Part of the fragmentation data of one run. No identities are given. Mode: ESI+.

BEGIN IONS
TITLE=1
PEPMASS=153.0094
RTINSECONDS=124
97.009 100
141.016 53
123.008 45
110.018 44
118.016 34
78.996 30
101.013 27
79.020 25
108.990 23
140.978 23
109.010 22
88.991 20
106.973 20
138.996 14
104.993 14
141.984 11
138.947 10
102.011 9
78.980 8
88.964 8
78.882 8
150.965 8
72.937 7
90.946 7
91.001 7
120.989 7
111.022 7
77.004 6
104.957 6
120.960 5
74.924 5
76.965 4
122.972 4
END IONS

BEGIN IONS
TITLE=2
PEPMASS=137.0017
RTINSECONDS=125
95.999 100
95.009 91
86.993 76
104.016 31
86.002 30
116.006 15
105.009 13
125.012 11
87.927 10
97.000 8
78.994 6
87.997 5
94.982 5
END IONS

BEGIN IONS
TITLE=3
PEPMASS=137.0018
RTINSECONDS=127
86.993 100
95.008 95
95.999 61
104.014 45
77.987 22
86.004 19
116.007 19
125.012 11
71.004 7
88.969 7
95.978 6
79.983 6
101.969 5
76.998 5
78.019 5
87.922 5
113.021 4
108.994 4
126.003 4
116.998 4
102.943 4
87.995 4
END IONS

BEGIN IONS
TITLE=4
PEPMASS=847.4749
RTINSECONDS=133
435.236 100
375.215 63
436.238 19
357.203 11
376.217 10
END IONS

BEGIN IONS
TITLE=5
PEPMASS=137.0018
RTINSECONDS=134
95.009 100
95.999 63
86.992 57
77.987 31
86.003 24
104.012 18
116.008 13
125.014 11
87.928 5
94.984 5
107.989 5
120.964 4
108.008 4
END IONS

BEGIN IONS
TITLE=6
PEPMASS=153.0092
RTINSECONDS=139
97.007 100
141.016 71
118.016 41
78.997 40
101.013 32
123.010 28
109.015 27
122.969 26
140.981 25
88.989 16
110.021 15
104.999 13
106.980 13
104.964 13
141.985 12
88.974 10
70.061 10
125.955 9
90.983 9
108.966 9
123.976 9
90.955 7
115.017 7
108.988 7
92.009 5
85.942 5
END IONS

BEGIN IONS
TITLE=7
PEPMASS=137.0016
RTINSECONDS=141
95.010 100
95.999 88
86.992 88
104.014 48
77.987 46
86.003 25
116.005 15
87.996 14
76.998 13
79.021 7
125.014 6
118.944 6
92.060 5
109.011 5
107.990 4
87.098 4
97.002 4
END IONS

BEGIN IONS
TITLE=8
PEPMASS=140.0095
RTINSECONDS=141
97.007 100
78.996 50
124.965 39
99.004 29
98.988 22
117.014 20
88.988 19
91.954 17
110.016 14
124.001 13
76.960 11
111.991 11
109.947 10
104.961 9
120.020 8
115.017 7
78.983 7
90.989 7
127.987 6
95.007 5
END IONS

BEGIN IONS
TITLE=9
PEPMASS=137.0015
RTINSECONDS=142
95.999 100
95.008 97
86.993 85
77.988 59
104.013 47
86.003 26
74.013 16
125.010 16
76.999 15
97.006 14
87.999 11
87.930 10
107.989 10
95.089 9
78.990 8
107.003 7
71.007 6
87.915 6
120.967 6
77.943 6
87.101 6
102.971 6
118.946 5
71.055 5
END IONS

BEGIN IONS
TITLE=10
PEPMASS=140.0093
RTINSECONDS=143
97.009 100
99.004 96
124.965 32
80.992 25
127.950 25
79.019 20
93.978 17
101.994 16
106.953 16
123.977 15
94.972 15
78.998 15
101.008 14
122.948 11
100.990 11
119.013 11
131.999 11
109.942 10
104.956 10
125.975 9
127.985 9
122.991 6
END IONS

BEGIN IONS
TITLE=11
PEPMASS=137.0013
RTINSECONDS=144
95.010 100
96.000 93
86.992 67
104.014 51
86.003 42
77.989 21
97.001 18
116.005 15
87.998 9
129.011 7
118.946 5
87.026 4
95.040 4
END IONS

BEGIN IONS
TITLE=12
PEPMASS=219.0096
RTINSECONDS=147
159.008 100
143.985 56
140.999 18
158.953 14
134.959 10
99.006 10
219.013 6
142.980 6
143.934 6
78.986 6
141.987 5
97.009 5
85.012 4
138.008 4
152.968 4
162.020 4
133.002 4
END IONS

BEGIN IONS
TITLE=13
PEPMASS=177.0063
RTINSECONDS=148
95.009 100
104.014 65
96.007 38
86.003 34
116.005 17
86.994 16
117.002 11
97.003 11
105.012 10
147.005 8
87.997 8
76.998 6
126.010 5
117.999 5
108.993 4
END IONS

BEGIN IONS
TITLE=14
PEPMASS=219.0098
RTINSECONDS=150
159.008 100
143.983 42
158.953 18
97.007 16
157.007 9
143.931 8
141.007 8
201.003 5
122.983 5
91.057 4
160.003 4
136.955 4
END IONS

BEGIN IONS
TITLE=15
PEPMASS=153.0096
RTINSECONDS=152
97.008 100
78.995 55
123.010 41
141.017 40
140.981 35
101.014 32
118.018 23
139.001 21
141.985 19
110.019 19
104.993 16
79.022 16
90.980 15
130.021 13
124.984 12
106.976 12
120.020 11
122.941 11
109.012 11
142.019 9
74.927 8
142.998 8
115.021 8
83.992 8
137.026 8
109.999 8
106.993 7
90.898 7
138.975 6
131.975 6
123.160 6
142.975 6
123.978 5
102.977 5
107.947 5
138.956 4
END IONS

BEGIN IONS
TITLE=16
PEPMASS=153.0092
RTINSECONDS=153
97.007 100
141.016 60
123.007 55
78.994 47
79.022 43
110.019 40
109.012 34
90.981 34
140.982 33
118.019 26
108.990 23
88.990 20
115.980 18
150.966 18
90.945 14
104.992 14
92.013 14
107.985 14
88.963 14
141.984 14
101.018 14
122.972 13
107.951 12
139.003 11
131.014 10
142.983 10
100.993 9
104.956 8
120.023 8
123.976 7
125.107 7
127.001 7
142.020 7
102.936 7
132.950 5
132.017 5
END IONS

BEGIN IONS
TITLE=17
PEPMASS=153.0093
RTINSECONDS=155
97.007 100
110.019 68
104.997 65
140.983 63
78.996 63
123.008 52
141.017 43
109.009 30
88.995 24
90.979 22
118.015 19
74.931 18
125.984 18
106.974 17
105.042 16
79.020 16
141.988 15
92.978 14
99.008 13
137.928 12
150.944 11
122.971 11
107.979 10
101.012 10
135.927 10
142.989 10
123.979 9
147.925 9
120.990 9
92.941 8
76.960 8
88.976 7
120.021 7
131.967 7
125.005 5
127.000 4
END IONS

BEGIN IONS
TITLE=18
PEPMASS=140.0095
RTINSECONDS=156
97.007 100
99.003 68
127.952 25
124.965 24
101.993 23
79.005 22
80.989 21
107.014 19
117.011 19
125.966 15
101.978 13
111.004 11
110.983 11
90.978 10
76.964 10
120.974 10
78.958 9
109.977 8
126.981 8
96.969 8
END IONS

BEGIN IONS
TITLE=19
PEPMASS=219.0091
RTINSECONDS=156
159.008 100
143.982 22
145.980 21
158.957 14
140.997 11
219.009 10
150.946 7
99.007 7
92.974 5
143.928 5
128.953 4
152.969 4
END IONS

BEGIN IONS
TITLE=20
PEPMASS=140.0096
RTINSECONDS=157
97.008 100
99.003 80
124.963 49
80.989 36
124.998 36
125.974 28
119.014 24
86.992 18
122.986 17
92.992 14
78.996 14
110.009 13
106.954 12
79.019 12
101.990 11
106.008 11
88.992 9
92.960 8
96.970 7
111.962 7
109.975 7
93.977 7
END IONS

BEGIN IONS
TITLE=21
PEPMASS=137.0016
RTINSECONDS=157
95.009 100
96.000 93
86.993 84
104.014 63
86.003 29
116.006 27
77.987 24
87.998 17
76.997 7
102.949 5
97.003 5
71.004 5
100.941 4
END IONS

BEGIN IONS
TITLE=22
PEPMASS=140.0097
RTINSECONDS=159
97.006 100
99.003 77
78.997 50
124.967 29
90.991 21
80.991 15
78.981 15
78.970 12
122.974 12
101.008 10
136.928 9
125.001 8
106.957 8
95.010 8
110.009 7
87.999 7
109.977 6
114.972 5
96.968 5
92.973 5
70.995 4
END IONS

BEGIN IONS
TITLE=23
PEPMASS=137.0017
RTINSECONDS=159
95.008 100
86.992 76
96.000 71
104.013 50
86.003 21
77.987 21
116.006 14
97.004 12
108.010 7
76.997 6
78.989 6
125.011 6
71.004 4
END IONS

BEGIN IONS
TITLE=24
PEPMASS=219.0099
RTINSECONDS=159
159.007 100
143.984 65
140.996 25
158.960 22
143.928 16
125.972 11
99.003 11
219.009 9
176.977 9
138.994 6
160.942 5
128.993 5
142.954 5
79.022 5
80.990 5
98.002 5
END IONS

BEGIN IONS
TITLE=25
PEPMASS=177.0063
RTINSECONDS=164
95.009 100
104.014 35
116.006 31
96.005 30
86.003 30
105.013 20
97.005 13
86.995 12
117.004 12
118.000 11
125.010 10
87.997 10
76.998 9
146.009 7
126.007 7
147.006 6
77.986 6
118.997 5
108.994 4
END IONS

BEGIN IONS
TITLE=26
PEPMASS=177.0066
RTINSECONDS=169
95.009 100
104.014 52
96.006 28
86.002 27
116.006 26
86.997 15
118.000 14
117.002 14
87.995 11
125.011 10
97.004 10
147.004 7
76.998 6
105.012 5
77.987 4
END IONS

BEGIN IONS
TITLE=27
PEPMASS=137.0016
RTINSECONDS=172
86.993 100
95.009 89
95.998 67
104.014 39
77.988 24
86.001 16
97.001 16
116.005 11
125.012 9
105.014 9
116.997 6
87.996 5
102.949 5
END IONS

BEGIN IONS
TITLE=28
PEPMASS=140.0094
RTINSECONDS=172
97.007 100
99.004 76
124.960 51
80.991 46
79.024 38
81.017 32
78.996 29
95.009 25
88.994 24
108.971 21
117.016 19
101.995 19
125.001 19
98.980 19
127.988 18
125.973 17
98.000 16
90.981 16
106.952 15
118.994 15
109.977 11
120.011 8
END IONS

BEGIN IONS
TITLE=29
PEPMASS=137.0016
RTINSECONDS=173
95.009 100
95.999 66
86.992 62
104.014 33
86.002 28
116.007 15
77.987 10
87.996 6
END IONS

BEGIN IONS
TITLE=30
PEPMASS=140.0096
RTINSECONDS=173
97.006 100
80.990 84
79.000 63
120.016 54
99.002 54
127.956 44
124.968 32
90.984 31
101.991 29
90.967 29
102.992 28
109.013 28
118.999 23
98.976 23
117.014 19
127.985 17
106.949 15
79.019 15
88.988 14
125.952 14
125.976 12
END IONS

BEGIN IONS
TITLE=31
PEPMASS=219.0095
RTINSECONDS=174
159.006 100
143.984 41
158.958 20
140.996 19
219.011 14
134.959 8
168.948 8
125.976 8
92.059 8
119.040 7
128.109 6
149.083 6
127.074 5
119.914 5
79.020 5
140.011 5
122.987 4
91.053 4
80.993 4
132.945 4
110.983 4
END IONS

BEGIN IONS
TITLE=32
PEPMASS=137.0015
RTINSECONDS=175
95.009 100
95.999 82
86.993 72
104.014 60
86.004 32
77.988 30
125.009 12
116.006 8
87.994 6
87.087 5
END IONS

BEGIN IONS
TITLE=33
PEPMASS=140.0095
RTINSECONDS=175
80.992 100
97.008 97
78.997 80
124.969 53
99.002 50
117.016 26
95.994 17
88.993 16
123.996 14
125.973 14
110.008 14
106.956 14
124.997 14
127.988 13
119.000 13
127.956 10
104.975 9
END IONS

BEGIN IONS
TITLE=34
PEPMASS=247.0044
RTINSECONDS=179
171.905 100
159.007 91
187.002 67
186.928 66
143.011 52
153.893 50
143.982 45
168.991 44
125.002 43
168.918 39
140.995 38
189.915 26
90.904 23
126.920 10
171.979 9
108.912 9
172.905 8
204.937 8
97.008 7
99.002 7
90.884 7
161.009 6
128.928 6
188.001 5
149.936 5
127.990 5
125.968 4
154.981 4
END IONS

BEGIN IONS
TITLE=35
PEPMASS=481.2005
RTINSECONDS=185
279.040 100
403.190 75
237.029 58
321.051 39
261.031 36
412.197 32
109.100 31
219.017 21
255.042 20
201.006 15
403.690 15
407.296 15
412.702 15
155.105 14
157.102 13
135.119 13
134.996 12
280.036 12
147.117 12
155.087 12
121.101 12
98.975 11
133.102 11
97.066 11
200.051 10
125.095 9
85.064 9
253.199 9
143.086 9
189.011 9
294.237 8
402.683 8
145.099 8
238.032 8
185.142 7
363.665 7
END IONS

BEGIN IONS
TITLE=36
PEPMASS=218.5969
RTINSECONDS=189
159.005 100
143.983 80
160.029 60
99.003 31
152.990 30
134.983 28
178.040 24
171.000 20
97.008 20
158.959 19
206.069 19
125.973 18
143.932 17
71.954 15
142.018 14
162.050 14
140.994 13
188.053 13
122.016 13
212.102 12
110.034 11
99.026 11
121.028 11
93.072 11
161.053 11
215.066 11
179.061 11
158.016 10
95.010 10
161.996 10
128.004 10
94.007 10
94.995 9
153.920 9
174.045 9
151.028 8
END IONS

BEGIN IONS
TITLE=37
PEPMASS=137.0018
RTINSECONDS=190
95.009 100
95.998 96
86.992 79
104.014 36
86.003 33
77.986 18
116.007 15
87.996 14
102.951 7
125.012 6
76.997 6
90.000 4
107.000 4
86.065 4
END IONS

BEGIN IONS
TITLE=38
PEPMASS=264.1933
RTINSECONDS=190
264.197 100
79.019 59
142.952 38
158.955 30
116.965 29
231.055 23
213.049 21
242.046 21
170.997 17
183.029 17
204.074 16
142.972 15
176.970 15
167.032 14
141.074 13
143.931 13
228.065 11
259.158 10
241.147 10
220.992 10
159.119 10
153.008 10
186.081 9
214.049 9
195.034 8
128.932 8
255.020 8
261.085 8
245.087 7
159.008 7
144.956 7
186.938 7
232.049 7
204.949 7
132.942 7
160.117 7
END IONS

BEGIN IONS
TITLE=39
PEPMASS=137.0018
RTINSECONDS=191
95.009 100
95.998 99
86.992 88
104.014 46
86.003 40
77.988 26
116.007 23
87.995 13
103.996 9
76.999 6
87.124 5
END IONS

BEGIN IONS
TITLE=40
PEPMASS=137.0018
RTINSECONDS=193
95.009 100
95.998 73
104.014 52
86.993 49
77.989 20
86.003 19
116.008 10
87.997 9
76.997 5
87.929 4
END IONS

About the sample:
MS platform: Maxis II HD Bruker q-TOF
Study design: A library of pure natural product standards isolated from various species was analyzed by untargeted LC-MS/MS in positive ion mode to build spectral libraries. of 96-well plates were pooled by column, and blank runs are included.
Run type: standard
Dataset: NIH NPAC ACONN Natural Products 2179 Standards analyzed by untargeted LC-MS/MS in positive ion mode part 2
